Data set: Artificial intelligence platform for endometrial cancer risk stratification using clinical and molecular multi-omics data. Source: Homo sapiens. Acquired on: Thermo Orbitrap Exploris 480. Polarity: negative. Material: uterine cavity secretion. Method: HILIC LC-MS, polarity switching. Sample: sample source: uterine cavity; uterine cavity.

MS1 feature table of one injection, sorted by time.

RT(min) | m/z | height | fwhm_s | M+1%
0.50 | 397.224 | 2.1e6 | 3 | -
0.51 | 379.195 | 2.9e6 | 3 | -
0.51 | 695.311 | 2.8e6 | 3 | -
0.51 | 653.301 | 2.5e6 | 5 | -
0.51 | 96.960 | 2.5e6 | 5 | -
0.51 | 301.203 | 2.3e6 | 3 | -
0.51 | 85.004 | 2.2e6 | 3 | -
0.51 | 491.341 | 1.8e6 | 3 | -
0.52 | 147.947 | 3.6e6 | 3 | -
0.52 | 89.024 | 3.4e6 | 3 | -
0.52 | 337.187 | 3.1e6 | 2 | -
0.52 | 294.138 | 3.0e6 | 2 | -
0.52 | 283.264 | 2.8e6 | 3 | -
0.52 | 446.376 | 2.5e6 | 3 | -
0.52 | 291.199 | 2.3e6 | 4 | -
0.52 | 260.177 | 1.9e6 | 3 | -
0.52 | 307.122 | 1.8e6 | 3 | -
0.52 | 279.091 | 1.6e6 | 2 | -
0.52 | 443.211 | 1.6e6 | 5 | -
0.52 | 207.139 | 1.2e6 | 2 | -
0.53 | 474.363 | 3.7e6 | 2 | -
0.53 | 209.990 | 3.5e6 | 2 | -
0.53 | 687.179 | 1.3e6 | 3 | -
0.54 | 227.857 | 2.2e6 | 3 | -
0.54 | 446.331 | 2.1e6 | 3 | -
0.54 | 112.972 | 2.1e6 | 7 | -
0.54 | 260.870 | 1.6e6 | 2 | -
0.54 | 444.315 | 1.3e6 | 3 | -
0.55 | 227.830 | 3.0e6 | 5 | -
0.55 | 161.914 | 2.9e6 | 3 | -
0.55 | 434.237 | 2.1e6 | 3 | -
0.55 | 249.008 | 1.7e6 | 6 | -
0.55 | 116.025 | 1.1e6 | 4 | -
0.55 | 179.071 | 8.0e5 | 5 | -
0.55 | 171.068 | 5.7e5 | 3 | -
0.56 | 126.900 | 3.8e6 | 5 | -
0.56 | 153.982 | 2.9e6 | 7 | -
0.56 | 376.115 | 2.0e6 | 3 | -
0.56 | 134.036 | 1.4e6 | 4 | -
0.56 | 224.836 | 1.4e6 | 5 | -
